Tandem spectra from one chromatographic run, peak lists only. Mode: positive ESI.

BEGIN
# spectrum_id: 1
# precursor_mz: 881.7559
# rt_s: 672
92.1109 ... 30.4
145.9430 ... 27.6
221.7691 ... 26.8
281.0614 ... 27.6
359.1030 ... 29.4
424.8867 ... 70.9
441.9594 ... 29.6
452.9436 ... 29.4
513.7333 ... 27.6
523.0193 ... 27.9
526.2292 ... 27.7
599.4709 ... 100.0
603.5267 ... 27.7
640.5400 ... 27.9
661.3937 ... 44.8
669.4513 ... 28.6
680.8268 ... 38.8
700.1030 ... 28.5
759.2396 ... 27.6
779.5541 ... 30.1
789.2389 ... 27.6
846.1614 ... 66.8
END

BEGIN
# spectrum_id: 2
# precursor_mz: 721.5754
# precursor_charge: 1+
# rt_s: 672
113.9138 ... 7.2
162.9557 ... 8.7
303.1171 ... 8.7
323.2630 ... 9.2
397.2697 ... 100.0
397.3288 ... 24.5
398.2610 ... 20.4
399.2171 ... 9.6
419.7343 ... 8.0
469.3116 ... 13.7
520.5267 ... 7.4
530.3617 ... 8.7
542.2943 ... 9.7
563.3149 ... 7.3
583.6807 ... 11.4
602.1989 ... 7.2
607.3698 ... 11.3
613.5713 ... 11.7
639.1597 ... 7.7
701.7194 ... 13.4
711.1031 ... 7.1
721.5823 ... 82.7
END

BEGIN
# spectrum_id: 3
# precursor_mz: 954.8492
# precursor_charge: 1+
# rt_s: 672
57.0680 ... 17.4
99.0786 ... 27.7
104.8619 ... 15.9
124.8415 ... 22.8
203.1702 ... 28.3
230.2933 ... 35.1
259.7739 ... 15.7
370.8669 ... 16.7
451.3732 ... 25.3
502.3784 ... 15.6
543.4293 ... 15.7
605.5482 ... 100.0
605.6326 ... 14.9
606.5201 ... 15.7
606.9979 ... 38.7
627.5392 ... 14.7
653.5441 ... 26.7
919.8048 ... 14.6
937.8309 ... 14.8
938.8093 ... 24.9
941.1057 ... 15.5
954.8546 ... 27.2
END

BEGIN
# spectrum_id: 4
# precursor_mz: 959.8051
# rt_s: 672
182.9759 ... 6.1
219.2030 ... 6.2
234.1630 ... 6.7
266.9612 ... 6.2
364.0839 ... 7.7
376.2860 ... 6.0
385.7462 ... 7.3
442.8414 ... 6.2
461.9155 ... 12.9
493.7254 ... 7.7
604.5402 ... 6.8
635.9246 ... 6.3
645.3028 ... 6.3
649.5008 ... 6.7
703.8765 ... 6.3
749.7407 ... 7.3
777.9511 ... 6.2
803.1455 ... 7.7
815.1085 ... 14.3
836.6140 ... 6.5
888.3307 ... 6.2
959.8010 ... 100.0
END

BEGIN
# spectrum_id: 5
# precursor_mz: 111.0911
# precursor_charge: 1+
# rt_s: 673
68.0528 ... 25.0
70.0368 ... 39.8
81.0417 ... 100.0
96.0691 ... 30.0
96.8739 ... 12.8
END

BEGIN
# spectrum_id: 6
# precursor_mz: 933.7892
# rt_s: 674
42.9111 ... 5.5
111.8569 ... 6.2
154.0021 ... 5.9
282.1213 ... 6.2
310.7852 ... 5.8
348.8958 ... 8.0
360.7551 ... 5.8
382.8087 ... 5.3
452.8056 ... 6.0
480.4416 ... 5.7
572.7797 ... 7.5
579.5261 ... 11.9
601.4799 ... 10.7
601.5253 ... 6.4
616.5479 ... 5.7
653.1415 ... 6.2
690.3082 ... 11.1
797.1812 ... 5.3
833.6091 ... 6.2
854.8047 ... 6.7
901.6819 ... 5.4
933.7890 ... 100.0
END

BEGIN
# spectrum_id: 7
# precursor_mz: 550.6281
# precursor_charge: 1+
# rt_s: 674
66.8884 ... 3.7
67.0115 ... 3.6
133.0884 ... 3.9
134.0909 ... 8.0
135.1642 ... 4.5
136.0472 ... 3.5
195.0565 ... 4.3
222.1313 ... 21.0
238.1616 ... 6.8
294.0048 ... 4.3
343.8647 ... 3.9
345.1122 ... 3.8
405.7322 ... 4.2
414.1467 ... 4.6
463.2088 ... 4.0
487.7698 ... 3.9
505.8342 ... 3.8
520.9053 ... 4.2
531.3933 ... 4.5
538.0878 ... 3.6
550.6235 ... 100.0
END

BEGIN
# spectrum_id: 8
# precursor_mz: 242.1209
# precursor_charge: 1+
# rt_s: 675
54.9550 ... 10.7
62.9870 ... 33.7
77.0336 ... 80.0
106.0645 ... 100.0
108.0205 ... 10.7
118.1458 ... 9.3
181.9427 ... 9.3
192.2186 ... 10.0
196.9866 ... 9.4
201.1034 ... 23.5
230.1372 ... 11.4
END

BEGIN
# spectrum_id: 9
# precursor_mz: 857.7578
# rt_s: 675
52.8924 ... 5.6
84.0689 ... 6.3
89.0708 ... 7.1
133.1367 ... 7.2
143.1150 ... 6.1
159.8298 ... 6.1
195.1227 ... 7.8
272.0723 ... 6.2
297.8298 ... 5.7
302.9269 ... 6.6
312.1846 ... 6.1
315.0466 ... 6.0
325.0727 ... 7.7
471.7661 ... 6.1
475.8551 ... 7.2
601.4826 ... 10.9
621.8398 ... 5.9
699.9501 ... 6.1
700.3000 ... 5.7
779.5699 ... 7.2
816.0425 ... 10.2
857.7607 ... 100.0
END

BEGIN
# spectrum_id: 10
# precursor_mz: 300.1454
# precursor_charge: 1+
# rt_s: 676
45.0286 ... 8.0
45.0445 ... 5.3
55.0559 ... 9.4
61.0917 ... 4.6
71.0836 ... 4.9
72.8759 ... 4.6
80.0455 ... 16.3
80.0621 ... 7.3
93.0579 ... 32.9
106.0623 ... 100.0
107.9904 ... 4.9
113.0201 ... 4.6
150.0397 ... 6.6
165.0887 ... 4.9
174.0932 ... 12.5
217.1187 ... 6.5
235.0661 ... 6.3
240.8444 ... 7.5
282.1224 ... 9.5
287.7838 ... 9.8
END

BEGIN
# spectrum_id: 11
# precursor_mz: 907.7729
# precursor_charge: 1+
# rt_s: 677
50.9184 ... 13.1
179.1119 ... 42.3
179.1553 ... 27.1
205.1732 ... 21.0
241.2884 ... 33.7
347.2172 ... 13.2
579.5229 ... 13.9
587.5677 ... 11.5
604.5274 ... 28.0
605.5364 ... 18.1
606.5399 ... 18.0
607.6202 ... 15.7
608.5433 ... 16.6
609.4952 ... 20.4
632.5849 ... 14.1
633.5626 ... 14.6
686.0729 ... 19.5
700.8751 ... 17.8
767.4276 ... 40.7
803.7325 ... 45.7
803.7971 ... 20.1
907.7733 ... 100.0
END

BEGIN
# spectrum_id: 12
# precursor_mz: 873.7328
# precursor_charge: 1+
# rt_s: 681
89.9303 ... 5.6
90.1256 ... 4.9
127.1379 ... 7.7
183.7985 ... 13.2
215.1989 ... 4.7
246.9737 ... 10.2
258.8858 ... 5.7
312.9637 ... 6.7
334.1569 ... 4.7
395.6953 ... 4.8
409.1187 ... 5.0
470.0092 ... 5.7
471.1685 ... 5.9
472.2409 ... 5.6
526.2036 ... 5.1
558.2244 ... 4.9
582.7235 ... 4.9
645.2750 ... 7.2
687.9144 ... 5.5
771.8278 ... 7.2
785.9028 ... 4.9
873.7348 ... 100.0
END

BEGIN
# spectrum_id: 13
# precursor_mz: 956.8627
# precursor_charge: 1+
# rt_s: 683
55.0535 ... 40.2
69.0452 ... 55.8
135.1107 ... 26.3
260.2239 ... 23.4
282.3486 ... 24.9
337.9161 ... 23.8
540.8779 ... 22.1
554.4142 ... 28.5
574.4921 ... 45.5
601.5296 ... 54.2
627.5405 ... 54.2
629.3965 ... 63.0
629.5456 ... 100.0
631.5552 ... 30.5
631.8478 ... 22.2
655.5885 ... 24.5
657.5827 ... 73.6
659.5975 ... 87.4
867.3819 ... 27.4
921.8051 ... 30.6
938.8116 ... 52.4
939.8305 ... 32.8
END

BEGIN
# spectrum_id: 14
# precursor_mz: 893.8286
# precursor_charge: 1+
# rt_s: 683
59.0590 ... 100.0
163.0582 ... 6.9
206.2518 ... 5.7
233.0845 ... 5.5
260.7470 ... 5.3
272.7077 ... 5.9
290.2087 ... 7.5
352.8180 ... 6.0
454.9183 ... 10.8
455.7970 ... 6.0
489.3069 ... 6.2
503.1905 ... 13.9
520.8148 ... 7.0
574.7916 ... 6.0
576.3596 ... 6.4
617.3621 ... 5.6
627.7394 ... 5.2
636.6862 ... 15.6
659.9633 ... 5.9
709.6048 ... 7.6
715.3686 ... 5.3
749.2706 ... 5.3
END

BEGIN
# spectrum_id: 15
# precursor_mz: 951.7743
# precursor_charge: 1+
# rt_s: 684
91.1154 ... 7.7
111.1137 ... 14.7
162.0111 ... 9.0
258.2024 ... 7.8
405.8038 ... 8.2
457.9822 ... 8.9
493.5598 ... 8.2
547.9275 ... 10.4
556.8386 ... 8.4
561.1759 ... 9.4
578.7368 ... 9.7
580.3955 ... 7.9
585.3055 ... 8.9
617.5641 ... 8.2
628.9915 ... 7.9
660.4501 ... 8.5
679.9008 ... 8.7
785.2131 ... 21.9
883.7870 ... 26.4
884.7977 ... 9.9
884.8625 ... 8.0
951.7780 ... 100.0
END

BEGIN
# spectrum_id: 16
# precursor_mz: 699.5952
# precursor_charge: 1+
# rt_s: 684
70.0753 ... 30.3
70.0980 ... 15.7
71.0888 ... 27.2
83.0848 ... 50.2
99.1192 ... 41.7
101.8659 ... 13.5
105.0014 ... 100.0
111.1188 ... 30.3
125.1307 ... 23.3
139.9618 ... 12.6
141.1641 ... 21.9
187.9548 ... 13.4
220.0661 ... 12.5
220.8987 ... 11.9
308.9556 ... 11.9
311.0966 ... 14.8
410.7353 ... 15.8
415.2219 ... 16.5
429.2945 ... 15.2
581.0326 ... 12.0
638.2602 ... 15.8
638.5505 ... 15.1
END

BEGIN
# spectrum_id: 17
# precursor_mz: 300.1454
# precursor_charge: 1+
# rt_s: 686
59.0266 ... 6.9
68.9439 ... 9.1
69.0300 ... 6.1
78.0327 ... 9.2
79.0500 ... 9.1
80.0442 ... 26.1
85.9969 ... 6.1
90.9656 ... 24.2
90.9949 ... 7.8
93.0554 ... 76.3
93.0907 ... 15.3
106.0631 ... 100.0
118.0000 ... 6.7
148.0218 ... 11.7
201.0540 ... 7.0
244.0756 ... 6.4
245.8197 ... 6.4
271.9585 ... 7.4
282.1270 ... 13.3
292.9035 ... 6.1
300.1494 ... 51.3
END

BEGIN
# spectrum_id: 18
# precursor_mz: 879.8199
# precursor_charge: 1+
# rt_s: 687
67.0563 ... 7.6
81.0717 ... 23.5
95.0898 ... 8.4
105.0090 ... 6.2
109.1019 ... 17.7
172.0233 ... 7.0
210.8387 ... 7.7
235.0252 ... 6.9
314.2561 ... 7.1
472.8890 ... 16.8
505.3334 ... 7.4
575.4938 ... 6.2
577.5076 ... 40.7
578.5133 ... 100.0
579.5347 ... 52.8
579.6195 ... 8.4
580.5508 ... 24.5
595.3115 ... 6.9
605.5524 ... 57.7
606.5497 ... 40.7
608.5870 ... 8.2
645.9156 ... 6.8
END

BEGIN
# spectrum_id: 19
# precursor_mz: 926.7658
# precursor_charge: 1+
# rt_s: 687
65.9047 ... 7.9
68.8914 ... 8.3
213.1337 ... 7.6
274.7319 ... 9.1
314.7374 ... 7.7
334.0931 ... 7.9
368.2277 ... 7.8
392.2967 ... 7.7
438.3564 ... 9.0
500.3719 ... 7.7
507.9344 ... 7.8
518.2754 ... 7.4
529.9119 ... 10.6
545.3081 ... 7.7
589.5316 ... 10.4
605.6308 ... 15.9
808.6410 ... 8.6
834.6718 ... 8.3
869.7503 ... 7.7
884.4490 ... 7.7
904.1166 ... 13.0
926.7655 ... 100.0
END

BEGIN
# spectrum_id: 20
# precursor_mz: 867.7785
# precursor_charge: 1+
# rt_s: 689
61.0360 ... 4.0
83.9265 ... 3.4
104.8482 ... 5.7
181.1206 ... 14.3
210.2136 ... 3.2
277.7675 ... 3.1
284.1123 ... 3.8
377.3092 ... 3.2
429.9652 ... 2.9
436.4176 ... 5.9
512.6590 ... 2.8
529.2503 ... 3.1
566.5041 ... 6.8
594.5437 ... 13.3
594.6293 ... 3.0
649.7455 ... 2.9
660.0648 ... 2.9
692.9769 ... 2.8
787.8023 ... 3.3
792.7112 ... 3.2
794.2984 ... 3.2
867.7698 ... 100.0
END

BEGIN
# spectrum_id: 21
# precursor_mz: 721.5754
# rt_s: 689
59.0615 ... 39.5
92.0029 ... 4.4
126.9063 ... 7.9
187.0225 ... 3.6
257.1529 ... 4.1
258.2305 ... 13.3
348.3018 ... 7.3
367.1721 ... 3.8
367.3311 ... 11.3
381.7641 ... 3.9
397.2270 ... 8.3
397.2757 ... 52.6
397.3394 ... 8.7
404.2814 ... 4.6
426.7790 ... 3.9
429.8580 ... 4.5
442.9749 ... 5.0
447.1425 ... 3.7
494.4909 ... 4.0
593.1544 ... 4.3
703.6663 ... 3.8
721.5790 ... 100.0
END

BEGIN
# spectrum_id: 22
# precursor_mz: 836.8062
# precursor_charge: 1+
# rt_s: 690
57.0380 ... 15.6
57.0690 ... 46.2
63.0236 ... 37.3
71.1021 ... 14.2
97.1000 ... 12.9
97.1166 ... 13.5
111.1136 ... 13.1
141.1669 ... 29.7
146.1704 ... 26.1
378.4151 ... 14.2
438.4265 ... 35.8
459.9507 ... 16.4
478.3680 ... 18.6
490.1703 ... 24.1
537.5264 ... 44.0
550.4775 ... 15.5
551.4956 ... 17.0
563.5352 ... 100.0
563.6779 ... 19.9
577.5092 ... 33.1
639.1010 ... 18.5
784.3962 ... 13.3
END

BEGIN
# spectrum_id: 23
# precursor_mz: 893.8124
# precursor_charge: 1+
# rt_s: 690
74.1023 ... 53.8
142.1512 ... 36.0
198.9344 ... 41.3
215.7653 ... 44.5
263.1736 ... 36.4
322.9623 ... 42.3
325.2690 ... 82.1
325.3346 ... 44.2
426.2929 ... 41.2
482.4181 ... 38.6
538.5031 ... 44.6
540.6296 ... 36.5
559.4288 ... 38.6
577.4928 ... 41.1
578.5372 ... 50.0
580.5107 ... 46.5
593.5604 ... 100.0
594.5488 ... 56.8
619.5327 ... 61.6
719.7227 ... 36.1
866.5181 ... 47.5
868.8350 ... 35.9
END

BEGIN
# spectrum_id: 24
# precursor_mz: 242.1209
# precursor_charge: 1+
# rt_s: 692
41.0289 ... 35.5
53.9600 ... 32.9
53.9838 ... 17.2
62.9923 ... 11.4
63.0150 ... 11.5
63.9623 ... 8.4
66.0372 ... 9.7
77.0499 ... 9.4
92.1274 ... 8.6
93.0595 ... 66.0
106.0626 ... 100.0
110.9236 ... 8.4
120.0780 ... 35.9
150.9626 ... 8.9
164.0587 ... 23.7
188.9675 ... 8.4
234.7426 ... 8.6
END

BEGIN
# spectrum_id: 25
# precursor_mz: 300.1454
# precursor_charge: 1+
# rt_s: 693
46.0096 ... 8.0
59.0318 ... 14.5
93.0568 ... 38.3
93.1224 ... 5.3
106.0639 ... 100.0
106.1309 ... 8.0
137.0103 ... 7.1
147.0279 ... 8.0
150.8344 ... 5.8
160.0434 ... 5.7
165.0361 ... 5.1
228.1071 ... 11.3
228.1344 ... 7.3
231.8049 ... 6.4
END

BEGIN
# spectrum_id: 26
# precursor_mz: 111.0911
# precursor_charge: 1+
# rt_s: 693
42.0377 ... 37.2
43.0346 ... 44.0
56.0502 ... 95.1
60.9530 ... 30.7
72.9663 ... 30.2
81.0400 ... 100.0
END

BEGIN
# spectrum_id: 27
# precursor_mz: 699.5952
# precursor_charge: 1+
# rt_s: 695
40.9205 ... 11.5
57.0699 ... 42.0
79.9031 ... 11.8
81.0678 ... 36.4
85.0994 ... 42.7
97.0975 ... 12.5
102.9711 ... 14.3
105.0020 ... 57.9
105.0261 ... 11.9
129.0706 ... 14.6
173.0055 ... 20.0
304.1981 ... 11.8
351.2116 ... 24.1
375.3003 ... 34.7
381.0228 ... 16.9
428.0146 ... 13.7
429.3051 ... 43.1
429.3756 ... 22.9
563.5125 ... 13.7
618.8761 ... 100.0
618.9414 ... 26.4
623.2449 ... 11.4
END

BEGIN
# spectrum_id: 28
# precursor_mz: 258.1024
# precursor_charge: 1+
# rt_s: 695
45.0375 ... 41.1
45.0605 ... 6.0
46.9022 ... 5.5
71.0779 ... 5.5
93.0566 ... 39.1
106.0662 ... 100.0
106.0965 ... 14.7
107.0618 ... 7.8
114.0407 ... 8.9
133.0123 ... 30.9
148.0158 ... 6.1
166.2130 ... 5.0
203.0993 ... 20.0
220.1140 ... 5.9
232.7655 ... 6.2
241.2741 ... 5.1
242.2117 ... 5.6
END

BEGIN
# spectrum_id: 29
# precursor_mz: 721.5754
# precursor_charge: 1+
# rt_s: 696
59.0612 ... 15.1
59.0870 ... 5.6
67.9316 ... 4.1
149.1245 ... 4.7
162.8823 ... 4.1
173.8979 ... 4.4
253.9574 ... 5.4
296.3248 ... 4.1
318.7551 ... 5.5
397.2756 ... 21.9
404.0984 ... 4.9
448.3706 ... 4.5
471.3047 ... 4.4
492.4626 ... 4.1
553.8051 ... 4.1
561.2786 ... 4.7
579.5805 ... 6.2
592.9542 ... 4.1
621.7800 ... 5.2
643.6695 ... 5.8
680.6132 ... 4.1
721.5783 ... 100.0
END

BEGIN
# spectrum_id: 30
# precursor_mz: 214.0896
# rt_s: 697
71.0864 ... 17.4
78.0351 ... 35.4
78.0743 ... 13.4
93.0552 ... 43.0
106.0677 ... 100.0
106.0900 ... 32.6
106.1253 ... 13.5
107.0137 ... 11.8
110.0780 ... 10.6
117.9711 ... 10.6
134.8506 ... 11.5
166.9759 ... 10.9
174.1253 ... 17.2
206.1032 ... 10.5
END

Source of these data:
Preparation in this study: Lateral prostate snap-frozen, extracted with acetonitrile:isopropanol:water (3:3:2), dried, resuspended in 50% acetonitrile; Q-TOF LC-MS/MS positive mode.
Run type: pooled QC
Method: Q-TOF LC-MS/MS positive mode
Study: Metabolomics Workbench ST000331 - GNPS - Effects of Zinc on GI tract metabolites (Part 2: Prostate)
Keywords: Metabolomics Workbench, ST000331, Metabolomics
